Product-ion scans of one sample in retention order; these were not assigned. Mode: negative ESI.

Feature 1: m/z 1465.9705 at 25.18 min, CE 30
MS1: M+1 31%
|ProductMz|Rel. Int.|
|:-:|:-:|
|1153.930|999|
|628.858|726|
|557.865|796|
|409.129|774|
|374.072|700|
|241.030|683|
|55.013|525|

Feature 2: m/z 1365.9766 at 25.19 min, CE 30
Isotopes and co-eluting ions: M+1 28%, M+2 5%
|ProductMz|Rel. Int.|
|:-:|:-:|
|1163.378|999|
|405.223|802|
|255.268|728|
|223.137|785|
|175.173|693|
|128.896|659|
|55.995|659|

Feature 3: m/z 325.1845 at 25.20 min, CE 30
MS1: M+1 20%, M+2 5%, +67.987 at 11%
|ProductMz|Rel. Int.|
|:-:|:-:|
|325.184|999|
|230.971|5|
|183.012|85|

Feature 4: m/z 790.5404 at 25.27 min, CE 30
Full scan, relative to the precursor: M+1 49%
|ProductMz|Rel. Int.|
|:-:|:-:|
|558.715|643|
|508.346|525|
|382.302|489|
|367.239|500|
|327.234|609|
|290.117|503|
|283.265|999|

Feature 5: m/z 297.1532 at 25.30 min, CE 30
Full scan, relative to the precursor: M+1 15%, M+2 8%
|ProductMz|Rel. Int.|
|:-:|:-:|
|297.153|999|
|279.858|16|
|261.892|30|
|183.012|71|
|102.054|14|
|89.037|16|
|68.995|12|
|67.962|14|
|61.988|13|

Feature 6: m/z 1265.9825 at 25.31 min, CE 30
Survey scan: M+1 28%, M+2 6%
|ProductMz|Rel. Int.|
|:-:|:-:|
|1212.041|981|
|1006.834|992|
|855.596|999|
|207.119|846|

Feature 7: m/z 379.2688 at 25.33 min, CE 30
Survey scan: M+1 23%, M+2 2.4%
|ProductMz|Rel. Int.|
|:-:|:-:|
|333.263|184|
|311.169|999|
|115.987|45|
|61.988|64|

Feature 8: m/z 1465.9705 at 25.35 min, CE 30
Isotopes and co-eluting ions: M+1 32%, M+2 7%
|ProductMz|Rel. Int.|
|:-:|:-:|
|1413.195|924|
|901.466|999|
|430.047|888|
|359.097|976|
|293.185|866|

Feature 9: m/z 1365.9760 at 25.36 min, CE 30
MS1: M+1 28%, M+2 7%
|ProductMz|Rel. Int.|
|:-:|:-:|
|438.447|562|
|435.677|650|
|146.958|566|
|91.809|999|
|75.157|522|

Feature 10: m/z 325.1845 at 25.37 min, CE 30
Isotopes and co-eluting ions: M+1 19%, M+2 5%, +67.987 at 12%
|ProductMz|Rel. Int.|
|:-:|:-:|
|325.184|999|
|183.012|60|

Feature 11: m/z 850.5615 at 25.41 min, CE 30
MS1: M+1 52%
|ProductMz|Rel. Int.|
|:-:|:-:|
|451.970|835|
|419.710|922|
|368.741|999|
|367.870|892|
|192.975|846|
|142.048|752|
|123.117|815|
|115.060|862|
|53.920|681|

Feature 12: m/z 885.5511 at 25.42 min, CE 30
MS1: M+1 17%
|ProductMz|Rel. Int.|
|:-:|:-:|
|856.029|834|
|450.068|999|
|433.672|892|
|423.246|779|
|369.138|840|
|271.820|743|
|133.941|700|
|91.095|717|

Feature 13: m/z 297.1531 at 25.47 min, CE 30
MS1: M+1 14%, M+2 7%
|ProductMz|Rel. Int.|
|:-:|:-:|
|297.153|999|
|261.892|33|
|224.055|14|
|219.846|19|
|183.012|72|
|153.921|15|
|115.154|14|
|79.097|13|

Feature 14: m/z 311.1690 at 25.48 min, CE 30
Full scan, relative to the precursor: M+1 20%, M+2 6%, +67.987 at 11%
|ProductMz|Rel. Int.|
|:-:|:-:|
|311.169|999|
|183.012|71|
|149.096|5|

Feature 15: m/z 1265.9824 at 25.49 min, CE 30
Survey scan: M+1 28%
|ProductMz|Rel. Int.|
|:-:|:-:|
|1218.566|999|
|912.079|779|
|821.044|728|
|724.321|660|
|230.917|756|
|161.058|619|
|149.104|628|
|129.105|556|
|126.134|687|
|124.019|575|
|115.876|585|
|103.994|565|

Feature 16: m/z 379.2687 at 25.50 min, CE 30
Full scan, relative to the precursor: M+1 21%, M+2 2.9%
|ProductMz|Rel. Int.|
|:-:|:-:|
|333.262|199|
|311.169|999|
|201.103|42|
|59.004|41|

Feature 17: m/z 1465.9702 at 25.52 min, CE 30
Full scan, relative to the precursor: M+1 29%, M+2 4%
|ProductMz|Rel. Int.|
|:-:|:-:|
|1192.706|846|
|1181.063|879|
|900.134|780|
|882.064|999|
|762.243|825|
|738.750|936|
|216.111|761|
|118.982|862|
|80.115|836|
|71.036|767|
|70.020|732|

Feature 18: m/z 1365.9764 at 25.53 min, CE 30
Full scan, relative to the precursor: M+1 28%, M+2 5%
|ProductMz|Rel. Int.|
|:-:|:-:|
|1191.526|969|
|1093.258|999|
|876.731|919|
|521.633|875|
|505.216|842|
|412.282|864|
|383.366|892|
|298.673|843|
|187.915|881|

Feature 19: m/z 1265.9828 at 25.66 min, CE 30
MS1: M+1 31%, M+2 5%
|ProductMz|Rel. Int.|
|:-:|:-:|
|693.843|999|
|627.845|907|
|578.186|799|
|301.086|707|
|244.114|722|
|151.024|833|
|84.865|704|
|57.013|565|
|50.981|559|

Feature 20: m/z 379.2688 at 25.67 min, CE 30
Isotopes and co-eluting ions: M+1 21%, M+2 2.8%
|ProductMz|Rel. Int.|
|:-:|:-:|
|333.263|111|
|311.168|999|
|141.980|49|
|91.895|40|

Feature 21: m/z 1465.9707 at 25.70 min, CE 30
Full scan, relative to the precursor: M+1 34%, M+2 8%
|ProductMz|Rel. Int.|
|:-:|:-:|
|1091.033|847|
|1033.432|894|
|980.202|999|
|863.849|846|
|795.861|865|
|498.459|799|
|293.796|774|
|106.121|790|
|65.012|662|

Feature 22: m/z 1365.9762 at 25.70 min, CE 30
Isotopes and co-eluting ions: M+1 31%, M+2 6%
|ProductMz|Rel. Int.|
|:-:|:-:|
|741.883|988|
|644.794|999|
|434.173|919|
|306.887|895|
|306.850|955|
|289.099|948|

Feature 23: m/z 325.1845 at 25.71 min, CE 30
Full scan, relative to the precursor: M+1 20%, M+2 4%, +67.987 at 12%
|ProductMz|Rel. Int.|
|:-:|:-:|
|325.184|999|
|183.012|73|

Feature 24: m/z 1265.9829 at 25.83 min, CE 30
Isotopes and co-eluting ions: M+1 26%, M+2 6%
|ProductMz|Rel. Int.|
|:-:|:-:|
|501.595|999|
|102.021|891|
|96.027|834|
|87.934|833|
|67.031|701|

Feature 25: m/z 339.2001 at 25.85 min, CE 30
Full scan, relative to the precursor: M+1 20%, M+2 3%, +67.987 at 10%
|ProductMz|Rel. Int.|
|:-:|:-:|
|339.200|999|
|183.012|50|
|163.111|8|
|129.976|8|
|102.101|7|
|61.988|17|

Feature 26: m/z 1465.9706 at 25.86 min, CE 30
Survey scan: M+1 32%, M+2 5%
|ProductMz|Rel. Int.|
|:-:|:-:|
|1090.130|999|
|588.746|982|
|516.926|994|
|482.977|813|

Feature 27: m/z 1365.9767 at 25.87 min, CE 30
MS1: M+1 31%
|ProductMz|Rel. Int.|
|:-:|:-:|
|1063.245|999|
|667.928|913|
|540.710|799|
|530.010|849|
|497.455|792|
|347.784|775|
|241.291|740|
|209.037|824|
|59.939|702|
|50.910|539|

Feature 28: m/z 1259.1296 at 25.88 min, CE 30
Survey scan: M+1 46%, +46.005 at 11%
|ProductMz|Rel. Int.|
|:-:|:-:|
|988.941|991|
|854.936|888|
|308.797|999|
|84.885|820|
|60.047|663|
|55.982|591|

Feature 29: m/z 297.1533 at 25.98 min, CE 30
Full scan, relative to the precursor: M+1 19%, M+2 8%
|ProductMz|Rel. Int.|
|:-:|:-:|
|297.153|999|
|283.945|15|
|261.893|18|
|219.846|18|
|194.176|13|
|183.012|92|
|146.177|16|

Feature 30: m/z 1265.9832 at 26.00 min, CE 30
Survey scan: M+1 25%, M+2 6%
|ProductMz|Rel. Int.|
|:-:|:-:|
|590.024|999|
|565.267|948|
|523.364|865|
|218.010|977|
|77.081|792|
|54.935|705|

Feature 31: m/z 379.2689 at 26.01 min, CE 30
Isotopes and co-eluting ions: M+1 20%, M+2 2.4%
|ProductMz|Rel. Int.|
|:-:|:-:|
|354.179|52|
|333.264|227|
|311.169|999|
|261.757|46|
|189.797|44|
|172.161|43|
|162.047|39|

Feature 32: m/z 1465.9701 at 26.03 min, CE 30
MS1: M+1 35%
|ProductMz|Rel. Int.|
|:-:|:-:|
|1161.858|916|
|801.172|947|
|660.028|901|
|562.747|999|
|260.212|692|
|207.152|924|
|197.082|748|
|173.185|861|
|152.821|743|
|75.954|678|
|50.966|604|

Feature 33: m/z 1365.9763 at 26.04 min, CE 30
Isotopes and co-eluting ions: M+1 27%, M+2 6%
|ProductMz|Rel. Int.|
|:-:|:-:|
|1231.792|999|
|938.167|949|
|641.729|774|
|410.730|796|
|190.096|655|
|87.053|643|
|86.871|640|
|53.068|580|

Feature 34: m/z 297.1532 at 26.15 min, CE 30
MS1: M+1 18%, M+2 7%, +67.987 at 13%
|ProductMz|Rel. Int.|
|:-:|:-:|
|297.153|999|
|279.710|19|
|261.892|26|
|183.012|38|
|92.108|15|
|84.093|19|
|61.988|14|

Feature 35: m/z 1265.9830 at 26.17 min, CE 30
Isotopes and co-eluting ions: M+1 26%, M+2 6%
|ProductMz|Rel. Int.|
|:-:|:-:|
|771.186|999|
|384.959|863|
|88.915|737|
|87.982|682|
|53.071|666|

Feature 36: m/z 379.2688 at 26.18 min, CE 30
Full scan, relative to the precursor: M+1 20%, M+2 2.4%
|ProductMz|Rel. Int.|
|:-:|:-:|
|333.262|183|
|311.169|999|
|291.161|50|
|189.933|40|
|67.055|34|
|61.988|51|
|55.034|37|
|50.995|32|

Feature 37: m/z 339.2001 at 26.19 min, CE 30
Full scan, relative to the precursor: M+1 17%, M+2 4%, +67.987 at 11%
|ProductMz|Rel. Int.|
|:-:|:-:|
|339.200|999|
|308.230|7|
|293.951|7|
|183.011|54|
|163.113|9|
|61.988|34|

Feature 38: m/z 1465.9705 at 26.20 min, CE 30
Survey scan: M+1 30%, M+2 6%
|ProductMz|Rel. Int.|
|:-:|:-:|
|1143.683|956|
|1055.237|999|
|643.012|982|
|598.380|829|

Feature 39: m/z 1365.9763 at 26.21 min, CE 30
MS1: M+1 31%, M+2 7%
|ProductMz|Rel. Int.|
|:-:|:-:|
|1145.009|923|
|1122.411|822|
|714.279|738|
|596.652|999|
|503.583|778|
|405.258|874|
|405.082|806|
|81.010|652|

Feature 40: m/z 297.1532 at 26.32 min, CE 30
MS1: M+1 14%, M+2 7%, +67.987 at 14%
|ProductMz|Rel. Int.|
|:-:|:-:|
|297.153|999|
|280.861|16|
|261.892|17|
|183.012|80|
|144.147|15|

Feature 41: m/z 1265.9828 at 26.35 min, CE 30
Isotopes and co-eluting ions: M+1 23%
|ProductMz|Rel. Int.|
|:-:|:-:|
|1186.627|936|
|1148.935|999|
|518.844|801|
|394.173|827|
|153.954|647|

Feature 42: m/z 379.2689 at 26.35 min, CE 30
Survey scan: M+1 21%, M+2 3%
|ProductMz|Rel. Int.|
|:-:|:-:|
|333.263|174|
|311.168|999|
|174.956|48|
|149.856|40|
|124.926|44|
|121.851|36|
|61.988|38|

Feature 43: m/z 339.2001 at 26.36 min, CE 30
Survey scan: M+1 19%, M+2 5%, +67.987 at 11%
|ProductMz|Rel. Int.|
|:-:|:-:|
|339.200|999|
|231.993|9|
|183.012|59|
|163.112|11|
|110.902|7|
|61.988|30|

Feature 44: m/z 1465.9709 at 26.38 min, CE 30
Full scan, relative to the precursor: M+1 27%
|ProductMz|Rel. Int.|
|:-:|:-:|
|1161.312|955|
|1105.706|999|
|657.913|910|
|553.278|898|
|162.978|745|
|134.092|775|

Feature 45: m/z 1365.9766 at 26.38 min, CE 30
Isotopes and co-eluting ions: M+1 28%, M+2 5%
|ProductMz|Rel. Int.|
|:-:|:-:|
|1310.950|832|
|972.899|898|
|803.053|999|
|472.113|765|
|166.972|743|
|129.853|747|
|123.090|713|
|72.957|613|

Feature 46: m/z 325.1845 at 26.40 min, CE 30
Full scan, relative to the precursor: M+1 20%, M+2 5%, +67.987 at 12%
|ProductMz|Rel. Int.|
|:-:|:-:|
|325.184|999|
|183.012|67|

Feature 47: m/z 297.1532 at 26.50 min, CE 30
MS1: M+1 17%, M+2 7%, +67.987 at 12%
|ProductMz|Rel. Int.|
|:-:|:-:|
|297.153|999|
|261.891|25|
|195.013|14|
|183.011|128|
|92.928|17|
|61.988|18|
|55.053|13|

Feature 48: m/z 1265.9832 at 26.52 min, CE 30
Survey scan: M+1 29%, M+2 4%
|ProductMz|Rel. Int.|
|:-:|:-:|
|756.354|832|
|675.953|993|
|471.500|999|
|226.940|838|
|215.203|755|

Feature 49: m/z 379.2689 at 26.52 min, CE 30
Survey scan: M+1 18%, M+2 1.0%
|ProductMz|Rel. Int.|
|:-:|:-:|
|333.264|176|
|311.169|999|
|237.814|41|
|102.996|40|

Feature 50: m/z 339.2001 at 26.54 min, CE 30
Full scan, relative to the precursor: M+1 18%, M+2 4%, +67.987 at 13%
|ProductMz|Rel. Int.|
|:-:|:-:|
|339.200|999|
|235.123|7|
|199.798|8|
|183.011|78|
|163.113|14|
|61.988|31|

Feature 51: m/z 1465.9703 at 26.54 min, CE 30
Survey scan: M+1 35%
|ProductMz|Rel. Int.|
|:-:|:-:|
|1123.576|999|
|1064.767|924|
|344.276|775|
|264.039|638|
|196.104|726|
|50.951|491|

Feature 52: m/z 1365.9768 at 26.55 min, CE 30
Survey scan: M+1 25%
|ProductMz|Rel. Int.|
|:-:|:-:|
|1033.755|955|
|886.103|999|
|737.783|885|
|511.561|811|
|498.544|783|
|308.744|800|
|166.046|752|
|113.039|747|
|85.122|732|
|76.914|692|
|55.084|597|

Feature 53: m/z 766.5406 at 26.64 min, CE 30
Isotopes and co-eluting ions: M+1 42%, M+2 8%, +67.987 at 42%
|ProductMz|Rel. Int.|
|:-:|:-:|
|727.082|759|
|662.333|728|
|515.481|672|
|425.034|720|
|283.265|999|
|265.061|649|
|97.882|654|
|55.950|510|

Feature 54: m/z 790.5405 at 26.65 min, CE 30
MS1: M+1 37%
|ProductMz|Rel. Int.|
|:-:|:-:|
|660.751|977|
|531.599|999|
|208.160|856|
|206.955|890|
|198.964|852|
|111.072|840|
|79.095|771|

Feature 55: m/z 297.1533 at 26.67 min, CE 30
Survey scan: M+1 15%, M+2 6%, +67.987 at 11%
|ProductMz|Rel. Int.|
|:-:|:-:|
|297.153|999|
|183.012|97|
|102.957|18|
|75.012|16|
|65.063|13|

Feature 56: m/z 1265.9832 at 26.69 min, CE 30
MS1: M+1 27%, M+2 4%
|ProductMz|Rel. Int.|
|:-:|:-:|
|842.648|946|
|523.009|969|
|507.482|999|
|434.427|914|
|386.004|836|
|217.039|845|
|161.058|752|
|146.896|887|
|67.010|649|

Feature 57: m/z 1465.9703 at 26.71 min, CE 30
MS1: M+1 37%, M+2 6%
|ProductMz|Rel. Int.|
|:-:|:-:|
|1406.984|922|
|1371.476|999|
|1085.540|990|
|1037.698|891|
|836.925|824|
|593.360|766|
|577.418|739|
|418.133|815|
|273.128|745|

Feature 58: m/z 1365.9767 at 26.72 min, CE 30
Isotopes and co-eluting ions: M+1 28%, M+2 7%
|ProductMz|Rel. Int.|
|:-:|:-:|
|1147.019|999|
|710.907|782|
|445.872|835|
|329.120|906|
|174.070|674|
|84.967|589|

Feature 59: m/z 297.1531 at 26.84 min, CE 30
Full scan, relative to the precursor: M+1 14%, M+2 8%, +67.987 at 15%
|ProductMz|Rel. Int.|
|:-:|:-:|
|297.153|999|
|261.893|41|
|229.778|19|
|183.012|117|
|112.985|20|
|61.913|13|

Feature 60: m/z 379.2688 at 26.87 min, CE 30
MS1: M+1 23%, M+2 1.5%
|ProductMz|Rel. Int.|
|:-:|:-:|
|356.111|43|
|333.263|88|
|311.169|999|
|172.113|43|
|162.042|40|
|55.984|34|

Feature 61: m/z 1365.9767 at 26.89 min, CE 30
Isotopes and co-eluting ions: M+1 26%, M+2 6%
|ProductMz|Rel. Int.|
|:-:|:-:|
|757.689|999|
|431.303|791|
|411.188|795|
|330.736|777|
|249.283|732|
|198.937|780|

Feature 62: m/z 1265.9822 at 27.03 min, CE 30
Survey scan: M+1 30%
|ProductMz|Rel. Int.|
|:-:|:-:|
|1173.343|968|
|1043.073|999|
|377.178|776|
|357.344|803|
|135.012|860|
|60.070|626|

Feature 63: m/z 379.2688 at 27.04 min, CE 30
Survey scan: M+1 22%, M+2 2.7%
|ProductMz|Rel. Int.|
|:-:|:-:|
|333.262|146|
|311.169|999|
|229.987|39|
|166.971|44|
|61.988|34|

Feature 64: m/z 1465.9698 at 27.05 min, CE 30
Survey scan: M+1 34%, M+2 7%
|ProductMz|Rel. Int.|
|:-:|:-:|
|1460.661|947|
|1379.131|999|
|1267.998|894|
|1097.219|961|
|657.803|881|
|465.871|826|
|456.665|752|
|244.951|641|
|239.286|671|
|107.898|635|
|92.941|723|

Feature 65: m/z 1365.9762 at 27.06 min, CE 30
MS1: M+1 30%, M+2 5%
|ProductMz|Rel. Int.|
|:-:|:-:|
|1119.290|999|
|286.860|893|
|202.899|939|
|135.891|797|
|123.902|909|
|89.067|770|
|73.891|661|

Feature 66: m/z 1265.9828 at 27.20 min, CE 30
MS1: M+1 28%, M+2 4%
|ProductMz|Rel. Int.|
|:-:|:-:|
|660.114|999|
|264.985|671|
|170.360|733|
|163.380|607|
|148.852|711|
|145.377|667|
|93.488|589|
|82.461|563|
|63.720|651|
|55.636|539|

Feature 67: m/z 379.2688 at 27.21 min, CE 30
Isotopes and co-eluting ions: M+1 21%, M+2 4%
|ProductMz|Rel. Int.|
|:-:|:-:|
|374.248|53|
|333.264|105|
|311.169|999|
|174.956|63|
|84.025|42|
|71.028|39|

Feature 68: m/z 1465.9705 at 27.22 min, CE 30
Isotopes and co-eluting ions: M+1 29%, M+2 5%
|ProductMz|Rel. Int.|
|:-:|:-:|
|722.307|999|
|710.900|942|
|569.937|781|
|501.562|847|
|319.290|762|
|138.877|675|
|81.083|655|

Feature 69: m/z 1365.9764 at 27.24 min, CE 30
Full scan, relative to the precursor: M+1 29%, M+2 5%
|ProductMz|Rel. Int.|
|:-:|:-:|
|723.506|860|
|631.564|999|
|339.076|714|
|142.117|665|
|72.993|807|

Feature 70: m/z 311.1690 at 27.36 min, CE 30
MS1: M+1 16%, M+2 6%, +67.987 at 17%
|ProductMz|Rel. Int.|
|:-:|:-:|
|311.169|999|
|218.846|11|
|183.012|68|
|174.956|18|
|69.942|9|

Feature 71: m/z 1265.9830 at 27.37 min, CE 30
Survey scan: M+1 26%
|ProductMz|Rel. Int.|
|:-:|:-:|
|1241.334|839|
|529.710|755|
|201.587|613|
|189.251|560|
|91.806|999|
|90.371|549|
|82.807|596|
|82.074|628|
|57.596|535|

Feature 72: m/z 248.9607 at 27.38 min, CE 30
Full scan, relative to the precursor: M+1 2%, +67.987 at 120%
|ProductMz|Rel. Int.|
|:-:|:-:|
|112.986|999|

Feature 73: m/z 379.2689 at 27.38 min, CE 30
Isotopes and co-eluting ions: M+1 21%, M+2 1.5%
|ProductMz|Rel. Int.|
|:-:|:-:|
|333.263|282|
|311.168|999|
|287.223|168|
|174.956|739|
|80.041|109|
|62.069|126|
|59.932|111|

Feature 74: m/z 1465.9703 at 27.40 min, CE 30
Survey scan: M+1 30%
|ProductMz|Rel. Int.|
|:-:|:-:|
|1290.432|893|
|894.754|999|
|323.235|871|
|287.816|876|
|177.122|709|
|175.828|805|
|144.076|739|
|59.013|655|

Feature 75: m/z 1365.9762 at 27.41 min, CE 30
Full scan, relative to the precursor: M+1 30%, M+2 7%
|ProductMz|Rel. Int.|
|:-:|:-:|
|1278.902|906|
|1117.339|735|
|840.453|854|
|710.993|999|
|525.753|702|
|320.312|677|
|174.934|699|
|147.093|763|
|111.072|568|
|61.937|548|
|57.003|612|
|57.000|562|

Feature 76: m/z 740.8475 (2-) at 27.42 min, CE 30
|ProductMz|Rel. Int.|
|:-:|:-:|
|1077.775|55|
|961.420|53|
|879.449|47|
|384.934|67|
|316.948|179|
|279.936|46|
|261.922|52|
|248.960|506|
|199.483|42|
|180.973|240|
|112.985|999|
|112.871|46|
|88.554|42|
|52.875|36|

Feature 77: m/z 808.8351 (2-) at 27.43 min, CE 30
|ProductMz|Rel. Int.|
|:-:|:-:|
|893.591|72|
|840.617|69|
|384.935|111|
|320.003|61|
|316.947|221|
|307.923|59|
|248.960|544|
|180.972|370|
|112.986|999|
|95.840|56|
|91.810|75|
|80.797|57|
|80.091|65|
|71.347|58|

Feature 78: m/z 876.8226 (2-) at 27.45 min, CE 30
|ProductMz|Rel. Int.|
|:-:|:-:|
|1753.855|103|
|1148.346|109|
|384.935|102|
|321.756|84|
|316.948|147|
|263.109|75|
|257.698|86|
|248.960|475|
|213.288|84|
|180.972|147|
|160.940|80|
|112.986|999|
|96.583|78|
|95.053|79|

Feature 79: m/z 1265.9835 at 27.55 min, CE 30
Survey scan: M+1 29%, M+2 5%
|ProductMz|Rel. Int.|
|:-:|:-:|
|1125.671|999|
|1106.278|997|
|1085.872|983|
|999.698|913|
|537.839|753|

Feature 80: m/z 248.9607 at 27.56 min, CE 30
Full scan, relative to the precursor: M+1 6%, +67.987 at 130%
|ProductMz|Rel. Int.|
|:-:|:-:|
|112.986|999|

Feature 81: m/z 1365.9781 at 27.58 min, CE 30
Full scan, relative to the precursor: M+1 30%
|ProductMz|Rel. Int.|
|:-:|:-:|
|1105.703|828|
|462.654|999|
|439.592|754|
|246.607|662|
|134.281|590|
|132.421|653|
|90.627|658|
|80.646|618|
|77.192|870|
|74.033|657|
|59.151|623|
|53.691|679|
|52.801|590|
|51.634|611|

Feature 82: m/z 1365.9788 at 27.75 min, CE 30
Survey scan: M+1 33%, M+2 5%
|ProductMz|Rel. Int.|
|:-:|:-:|
|1200.897|999|
|514.117|812|
|469.043|728|
|188.178|797|
|130.082|754|
|81.015|690|

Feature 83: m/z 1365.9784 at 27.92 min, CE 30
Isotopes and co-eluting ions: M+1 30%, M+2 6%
|ProductMz|Rel. Int.|
|:-:|:-:|
|943.615|999|
|869.078|830|
|661.616|937|
|641.917|787|
|266.279|642|
|258.039|769|
|252.822|882|
|132.124|643|
|132.009|735|
|75.022|696|
|70.004|599|
|64.002|642|

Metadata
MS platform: Thermo Q Exactive Orbitrap
Method: negative mode
Run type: pooled QC
This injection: chromatography: Reversed phase; Imtakt Cadenza CD-C18 (150 x 2.1mm, 3um); sample source: Heart; treatment: High Fat Diet; genotype: WT
Study: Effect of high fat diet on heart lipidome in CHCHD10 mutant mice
